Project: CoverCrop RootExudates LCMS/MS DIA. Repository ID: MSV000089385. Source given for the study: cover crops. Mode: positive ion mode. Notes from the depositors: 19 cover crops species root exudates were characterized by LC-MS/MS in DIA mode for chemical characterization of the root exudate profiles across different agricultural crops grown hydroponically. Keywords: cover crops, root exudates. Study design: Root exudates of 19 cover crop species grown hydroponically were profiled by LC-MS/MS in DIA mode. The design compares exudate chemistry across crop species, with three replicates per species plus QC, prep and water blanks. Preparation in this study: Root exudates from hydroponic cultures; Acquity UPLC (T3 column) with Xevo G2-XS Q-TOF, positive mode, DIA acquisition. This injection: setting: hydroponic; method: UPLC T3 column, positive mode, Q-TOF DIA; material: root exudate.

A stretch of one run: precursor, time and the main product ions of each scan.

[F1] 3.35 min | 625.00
| m/z | rel. int. |
|---|---|
| 84.9601 | 6 |
| 91.0546 | 4 |
| 111.0448 | 3 |
| 121.0659 | 4 |
| 147.0449 | 6 |
| 149.0245 | 4 |
| 175.0402 | 6 |
| 201.0478 | 5 |
| 207.0661 | 17 |
| 255.0850 | 10 |
| 279.0932 | 6 |
| 283.0623 | 3 |
| 313.0716 | 5 |
| 317.1042 | 4 |
| 337.1880 | 7 |
| 349.1843 | 100 |
| 350.1879 | 14 |
| 363.1637 | 12 |
| 365.1586 | 3 |
| 415.1034 | 4 |
| 495.2419 | 6 |
| 617.1497 | 7 |

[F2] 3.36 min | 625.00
| m/z | rel. int. |
|---|---|
| 84.9600 | 5 |
| 91.0547 | 4 |
| 111.0448 | 3 |
| 121.0653 | 3 |
| 147.0448 | 5 |
| 201.0480 | 5 |
| 207.0662 | 8 |
| 255.0848 | 9 |
| 279.0940 | 6 |
| 313.0717 | 4 |
| 317.1034 | 5 |
| 337.1869 | 3 |
| 349.1839 | 100 |
| 350.1873 | 15 |
| 363.1637 | 11 |
| 365.1570 | 3 |
| 415.1031 | 4 |
| 491.2144 | 3 |
| 495.2426 | 6 |
| 617.1494 | 7 |

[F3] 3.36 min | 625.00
| m/z | rel. int. |
|---|---|
| 84.9599 | 5 |
| 91.0549 | 3 |
| 147.0454 | 4 |
| 201.0475 | 4 |
| 207.0658 | 3 |
| 255.0850 | 9 |
| 279.0934 | 5 |
| 283.0614 | 3 |
| 313.0727 | 5 |
| 317.1045 | 5 |
| 349.1846 | 100 |
| 350.1884 | 15 |
| 363.1637 | 11 |
| 367.0834 | 3 |
| 415.1035 | 4 |
| 470.3719 | 3 |
| 491.2161 | 3 |
| 495.2426 | 5 |
| 617.1498 | 7 |

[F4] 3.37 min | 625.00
| m/z | rel. int. |
|---|---|
| 84.9602 | 5 |
| 147.0455 | 4 |
| 201.0479 | 4 |
| 255.0846 | 8 |
| 279.0938 | 5 |
| 283.0624 | 3 |
| 313.0714 | 4 |
| 337.0728 | 3 |
| 349.1844 | 100 |
| 350.1880 | 15 |
| 363.1632 | 10 |
| 365.1586 | 3 |
| 367.0822 | 3 |
| 415.1033 | 5 |
| 470.3720 | 4 |
| 495.2425 | 5 |
| 617.1495 | 7 |

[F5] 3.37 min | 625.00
| m/z | rel. int. |
|---|---|
| 84.9605 | 5 |
| 147.0455 | 4 |
| 201.0481 | 4 |
| 245.1369 | 3 |
| 255.0849 | 9 |
| 279.0933 | 4 |
| 283.0612 | 4 |
| 313.0714 | 5 |
| 337.0718 | 4 |
| 349.1844 | 100 |
| 350.1882 | 15 |
| 363.1639 | 11 |
| 367.0819 | 4 |
| 415.1034 | 5 |
| 470.3704 | 3 |
| 495.2428 | 5 |
| 617.1493 | 8 |

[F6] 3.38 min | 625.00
| m/z | rel. int. |
|---|---|
| 84.9601 | 4 |
| 91.0550 | 3 |
| 147.0451 | 4 |
| 201.0482 | 4 |
| 245.1366 | 4 |
| 255.0856 | 8 |
| 279.0938 | 5 |
| 283.0616 | 4 |
| 313.0719 | 6 |
| 337.0717 | 4 |
| 349.1839 | 100 |
| 350.1876 | 15 |
| 363.1635 | 10 |
| 365.1572 | 3 |
| 367.0814 | 4 |
| 397.0933 | 3 |
| 415.1033 | 5 |
| 495.2404 | 4 |
| 617.1486 | 9 |

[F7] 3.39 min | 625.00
| m/z | rel. int. |
|---|---|
| 84.9599 | 4 |
| 147.0452 | 4 |
| 201.0480 | 4 |
| 245.1366 | 4 |
| 255.0842 | 7 |
| 279.0934 | 5 |
| 283.0615 | 3 |
| 313.0723 | 5 |
| 349.1841 | 100 |
| 350.1886 | 16 |
| 363.1636 | 10 |
| 377.1435 | 5 |
| 415.1030 | 5 |
| 495.2429 | 4 |
| 617.1493 | 7 |

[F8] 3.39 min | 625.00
| m/z | rel. int. |
|---|---|
| 84.9600 | 4 |
| 91.0551 | 3 |
| 147.0455 | 4 |
| 201.0486 | 4 |
| 245.1363 | 3 |
| 255.0841 | 7 |
| 279.0931 | 4 |
| 305.1582 | 3 |
| 313.0723 | 4 |
| 349.1836 | 100 |
| 350.1873 | 15 |
| 363.1635 | 14 |
| 377.1414 | 6 |
| 415.1030 | 3 |
| 495.2409 | 3 |
| 617.1483 | 6 |

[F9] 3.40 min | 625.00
| m/z | rel. int. |
|---|---|
| 84.9601 | 4 |
| 147.0444 | 3 |
| 255.0848 | 7 |
| 279.0929 | 4 |
| 305.1588 | 5 |
| 349.1838 | 100 |
| 349.3730 | 3 |
| 350.1877 | 15 |
| 363.1635 | 19 |
| 377.1433 | 6 |
| 617.1488 | 4 |

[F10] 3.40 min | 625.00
| m/z | rel. int. |
|---|---|
| 255.0846 | 5 |
| 305.1577 | 5 |
| 349.1839 | 100 |
| 349.3732 | 3 |
| 350.1875 | 15 |
| 363.1635 | 18 |
| 377.1426 | 3 |

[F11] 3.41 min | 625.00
| m/z | rel. int. |
|---|---|
| 255.0847 | 4 |
| 349.1842 | 100 |
| 349.3733 | 4 |
| 350.1875 | 16 |
| 363.1634 | 12 |

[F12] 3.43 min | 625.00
| m/z | rel. int. |
|---|---|
| 55.0545 | 4 |
| 70.0661 | 6 |
| 71.0127 | 5 |
| 84.9602 | 16 |
| 87.0444 | 11 |
| 89.0605 | 6 |
| 91.0549 | 6 |
| 99.0083 | 5 |
| 111.0451 | 4 |
| 112.1136 | 5 |
| 121.0653 | 4 |
| 147.0446 | 5 |
| 201.0487 | 5 |
| 245.1365 | 5 |
| 255.0857 | 18 |
| 279.0944 | 6 |
| 313.0724 | 5 |
| 349.1850 | 100 |
| 350.1886 | 15 |
| 394.2326 | 8 |
| 415.1039 | 5 |
| 617.1512 | 7 |

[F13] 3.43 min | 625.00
| m/z | rel. int. |
|---|---|
| 84.9598 | 16 |
| 87.0445 | 8 |
| 91.0551 | 8 |
| 112.1129 | 8 |
| 121.0651 | 13 |
| 147.0450 | 11 |
| 201.0480 | 13 |
| 245.1366 | 11 |
| 255.0845 | 30 |
| 279.0928 | 15 |
| 283.0612 | 10 |
| 313.0717 | 13 |
| 317.1044 | 10 |
| 337.0707 | 10 |
| 349.1842 | 100 |
| 350.1878 | 15 |
| 367.0812 | 11 |
| 394.2320 | 22 |
| 397.0926 | 9 |
| 415.1032 | 14 |
| 506.3329 | 8 |
| 617.1480 | 22 |

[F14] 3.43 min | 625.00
| m/z | rel. int. |
|---|---|
| 84.9603 | 43 |
| 91.0548 | 22 |
| 112.1130 | 24 |
| 121.0654 | 40 |
| 147.0453 | 40 |
| 201.0489 | 36 |
| 245.1370 | 23 |
| 255.0850 | 58 |
| 279.0932 | 39 |
| 283.0613 | 32 |
| 303.1417 | 22 |
| 313.0717 | 45 |
| 317.1045 | 42 |
| 337.0729 | 34 |
| 349.1846 | 100 |
| 367.0830 | 33 |
| 379.0822 | 22 |
| 394.2322 | 68 |
| 397.0922 | 23 |
| 415.1041 | 45 |
| 506.3324 | 21 |
| 617.1486 | 69 |

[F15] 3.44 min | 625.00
| m/z | rel. int. |
|---|---|
| 84.9602 | 52 |
| 91.0550 | 34 |
| 112.1132 | 32 |
| 121.0652 | 54 |
| 147.0453 | 40 |
| 201.0481 | 40 |
| 255.0856 | 51 |
| 275.1469 | 26 |
| 279.0938 | 53 |
| 283.0611 | 43 |
| 313.0711 | 60 |
| 317.1045 | 50 |
| 337.0713 | 44 |
| 349.1837 | 41 |
| 367.0815 | 47 |
| 379.0833 | 27 |
| 394.2317 | 89 |
| 397.0932 | 34 |
| 415.1027 | 60 |
| 476.1935 | 40 |
| 539.2704 | 31 |
| 617.1492 | 100 |

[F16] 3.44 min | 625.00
| m/z | rel. int. |
|---|---|
| 84.9601 | 52 |
| 91.0548 | 33 |
| 112.1126 | 32 |
| 121.0656 | 49 |
| 147.0448 | 39 |
| 201.0486 | 40 |
| 255.0846 | 39 |
| 279.0931 | 47 |
| 283.0611 | 48 |
| 313.0721 | 71 |
| 317.1044 | 40 |
| 337.0718 | 47 |
| 367.0824 | 46 |
| 379.0841 | 33 |
| 394.2317 | 100 |
| 397.0929 | 37 |
| 415.1036 | 64 |
| 433.1146 | 27 |
| 476.1922 | 41 |
| 539.2706 | 27 |
| 617.1489 | 100 |
| 618.1529 | 28 |

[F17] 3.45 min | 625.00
| m/z | rel. int. |
|---|---|
| 84.9601 | 45 |
| 91.0547 | 28 |
| 112.1130 | 29 |
| 121.0648 | 33 |
| 147.0450 | 36 |
| 201.0481 | 38 |
| 255.0851 | 29 |
| 279.0945 | 46 |
| 283.0614 | 44 |
| 313.0717 | 65 |
| 337.0716 | 41 |
| 367.0821 | 42 |
| 379.0824 | 32 |
| 394.2315 | 94 |
| 397.0931 | 41 |
| 415.1024 | 61 |
| 433.2032 | 25 |
| 476.1941 | 25 |
| 506.3334 | 29 |
| 539.2695 | 28 |
| 617.1485 | 100 |
| 618.1522 | 28 |

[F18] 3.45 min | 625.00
| m/z | rel. int. |
|---|---|
| 84.9598 | 38 |
| 91.0543 | 24 |
| 121.0652 | 27 |
| 147.0450 | 32 |
| 201.0487 | 39 |
| 255.0842 | 25 |
| 279.0936 | 46 |
| 283.0610 | 43 |
| 313.0719 | 62 |
| 337.0722 | 42 |
| 367.0821 | 45 |
| 379.0844 | 30 |
| 392.2137 | 28 |
| 394.2315 | 91 |
| 397.0936 | 36 |
| 415.1031 | 58 |
| 433.2042 | 27 |
| 506.3339 | 27 |
| 539.2698 | 27 |
| 583.1649 | 25 |
| 617.1492 | 100 |
| 618.1524 | 28 |

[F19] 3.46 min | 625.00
| m/z | rel. int. |
|---|---|
| 84.9602 | 38 |
| 91.0546 | 24 |
| 121.0662 | 25 |
| 147.0453 | 30 |
| 201.0480 | 35 |
| 255.0847 | 24 |
| 279.0928 | 36 |
| 283.0609 | 44 |
| 313.0718 | 64 |
| 337.0716 | 44 |
| 367.0813 | 46 |
| 379.0823 | 32 |
| 392.2159 | 30 |
| 394.2314 | 94 |
| 397.0919 | 38 |
| 415.1036 | 63 |
| 433.1138 | 25 |
| 433.2048 | 30 |
| 506.3304 | 24 |
| 539.2681 | 24 |
| 617.1491 | 100 |
| 618.1523 | 27 |

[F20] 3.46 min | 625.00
| m/z | rel. int. |
|---|---|
| 84.9603 | 31 |
| 91.0549 | 23 |
| 112.1124 | 24 |
| 147.0456 | 25 |
| 201.0479 | 26 |
| 279.0941 | 34 |
| 283.0611 | 42 |
| 313.0719 | 64 |
| 337.0720 | 45 |
| 367.0823 | 46 |
| 379.0830 | 29 |
| 392.2169 | 22 |
| 394.2317 | 95 |
| 397.0928 | 35 |
| 415.1040 | 66 |
| 433.1151 | 26 |
| 433.2052 | 30 |
| 506.3313 | 25 |
| 539.2696 | 25 |
| 595.1673 | 20 |
| 617.1497 | 100 |
| 618.1536 | 26 |

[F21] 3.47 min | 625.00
| m/z | rel. int. |
|---|---|
| 84.9600 | 29 |
| 112.1127 | 20 |
| 147.0448 | 22 |
| 201.0477 | 21 |
| 275.1472 | 24 |
| 279.0936 | 28 |
| 283.0614 | 44 |
| 287.1111 | 20 |
| 313.0716 | 60 |
| 337.0714 | 42 |
| 367.0819 | 44 |
| 379.0831 | 31 |
| 394.2320 | 93 |
| 397.0939 | 40 |
| 415.1033 | 65 |
| 433.1144 | 25 |
| 433.2057 | 31 |
| 506.3319 | 25 |
| 539.2703 | 26 |
| 595.1666 | 21 |
| 617.1492 | 100 |
| 618.1517 | 27 |

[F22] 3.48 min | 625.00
| m/z | rel. int. |
|---|---|
| 84.9604 | 20 |
| 201.0480 | 18 |
| 275.1465 | 18 |
| 279.0937 | 24 |
| 283.0608 | 44 |
| 287.1100 | 28 |
| 313.0715 | 67 |
| 337.0716 | 48 |
| 367.0818 | 52 |
| 379.0821 | 32 |
| 394.2318 | 85 |
| 395.2343 | 16 |
| 397.0939 | 40 |
| 415.1032 | 64 |
| 433.1148 | 25 |
| 433.2054 | 34 |
| 455.0956 | 18 |
| 506.3316 | 24 |
| 539.2678 | 21 |
| 595.1680 | 19 |
| 617.1490 | 100 |
| 618.1522 | 26 |

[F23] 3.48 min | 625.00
| m/z | rel. int. |
|---|---|
| 84.9603 | 20 |
| 184.0741 | 20 |
| 279.0936 | 19 |
| 283.0612 | 43 |
| 287.1103 | 34 |
| 313.0709 | 66 |
| 337.0713 | 48 |
| 367.0819 | 50 |
| 379.0827 | 31 |
| 394.2319 | 92 |
| 395.2344 | 17 |
| 397.0930 | 39 |
| 415.1029 | 64 |
| 433.1134 | 23 |
| 433.2047 | 36 |
| 455.0956 | 18 |
| 479.2845 | 19 |
| 506.3320 | 24 |
| 539.2681 | 18 |
| 595.1682 | 19 |
| 617.1482 | 100 |
| 618.1525 | 26 |

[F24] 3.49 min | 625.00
| m/z | rel. int. |
|---|---|
| 84.9602 | 15 |
| 184.0741 | 18 |
| 201.0487 | 15 |
| 279.0938 | 16 |
| 283.0610 | 38 |
| 287.1109 | 31 |
| 313.0715 | 57 |
| 337.0713 | 40 |
| 367.0821 | 40 |
| 379.0819 | 24 |
| 394.2321 | 100 |
| 395.2351 | 19 |
| 397.0935 | 31 |
| 415.1035 | 52 |
| 433.1139 | 20 |
| 433.2048 | 32 |
| 479.2842 | 14 |
| 506.3326 | 17 |
| 539.2687 | 15 |
| 595.1667 | 15 |
| 617.1489 | 83 |
| 618.1528 | 24 |

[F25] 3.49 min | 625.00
| m/z | rel. int. |
|---|---|
| 84.9601 | 12 |
| 184.0743 | 12 |
| 279.0943 | 13 |
| 283.0614 | 35 |
| 287.1115 | 26 |
| 313.0717 | 53 |
| 337.0715 | 37 |
| 367.0819 | 37 |
| 379.0822 | 24 |
| 394.2323 | 100 |
| 395.2357 | 18 |
| 397.0929 | 31 |
| 415.1036 | 49 |
| 433.1145 | 18 |
| 433.2056 | 26 |
| 455.0954 | 13 |
| 506.3316 | 14 |
| 539.2684 | 12 |
| 577.1576 | 12 |
| 595.1677 | 16 |
| 617.1492 | 71 |
| 618.1520 | 19 |

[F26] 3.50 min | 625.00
| m/z | rel. int. |
|---|---|
| 95.0859 | 13 |
| 283.0611 | 49 |
| 287.1115 | 23 |
| 313.0714 | 74 |
| 314.0756 | 12 |
| 337.0713 | 52 |
| 367.0817 | 52 |
| 379.0822 | 33 |
| 394.2318 | 100 |
| 395.2351 | 19 |
| 397.0924 | 43 |
| 415.1033 | 71 |
| 416.1062 | 15 |
| 433.1139 | 28 |
| 433.2051 | 24 |
| 455.0958 | 18 |
| 506.3322 | 14 |
| 539.2684 | 12 |
| 577.1565 | 15 |
| 595.1677 | 20 |
| 617.1487 | 99 |
| 618.1519 | 27 |

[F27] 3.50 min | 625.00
| m/z | rel. int. |
|---|---|
| 95.0860 | 12 |
| 283.0613 | 54 |
| 284.0663 | 12 |
| 287.1115 | 19 |
| 313.0715 | 79 |
| 314.0754 | 13 |
| 337.0716 | 56 |
| 367.0819 | 57 |
| 368.0858 | 11 |
| 379.0823 | 38 |
| 394.2323 | 60 |
| 395.2356 | 12 |
| 397.0930 | 44 |
| 415.1035 | 75 |
| 416.1065 | 16 |
| 433.1140 | 29 |
| 433.2059 | 19 |
| 455.0954 | 17 |
| 577.1567 | 18 |
| 595.1669 | 21 |
| 617.1492 | 100 |
| 618.1525 | 28 |

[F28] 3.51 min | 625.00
| m/z | rel. int. |
|---|---|
| 95.0858 | 12 |
| 283.0610 | 56 |
| 284.0652 | 13 |
| 287.1109 | 15 |
| 313.0715 | 84 |
| 314.0751 | 14 |
| 337.0715 | 61 |
| 338.0750 | 12 |
| 367.0820 | 60 |
| 368.0857 | 12 |
| 379.0820 | 38 |
| 394.2321 | 43 |
| 397.0926 | 48 |
| 415.1034 | 80 |
| 416.1067 | 17 |
| 433.1134 | 31 |
| 433.2055 | 15 |
| 455.0955 | 16 |
| 577.1562 | 19 |
| 595.1672 | 23 |
| 617.1487 | 100 |
| 618.1526 | 27 |

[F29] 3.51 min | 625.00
| m/z | rel. int. |
|---|---|
| 160.0768 | 15 |
| 283.0610 | 56 |
| 284.0658 | 13 |
| 287.1113 | 16 |
| 313.0713 | 83 |
| 314.0746 | 14 |
| 337.0714 | 61 |
| 338.0752 | 12 |
| 367.0822 | 59 |
| 368.0854 | 12 |
| 379.0824 | 38 |
| 394.2318 | 37 |
| 397.0924 | 46 |
| 415.1031 | 79 |
| 416.1068 | 16 |
| 433.1139 | 31 |
| 433.2054 | 16 |
| 455.0954 | 17 |
| 577.1566 | 19 |
| 595.1671 | 23 |
| 617.1485 | 100 |
| 618.1522 | 27 |

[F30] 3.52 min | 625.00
| m/z | rel. int. |
|---|---|
| 160.0765 | 26 |
| 241.0956 | 16 |
| 283.0611 | 52 |
| 287.1111 | 22 |
| 313.0717 | 80 |
| 314.0743 | 12 |
| 319.1736 | 14 |
| 337.0716 | 56 |
| 367.0819 | 57 |
| 379.0822 | 35 |
| 394.2321 | 41 |
| 397.0928 | 44 |
| 415.1036 | 73 |
| 416.1068 | 16 |
| 433.1139 | 29 |
| 433.2060 | 18 |
| 455.0963 | 17 |
| 506.3339 | 12 |
| 577.1560 | 18 |
| 595.1672 | 22 |
| 617.1490 | 100 |
| 618.1528 | 26 |
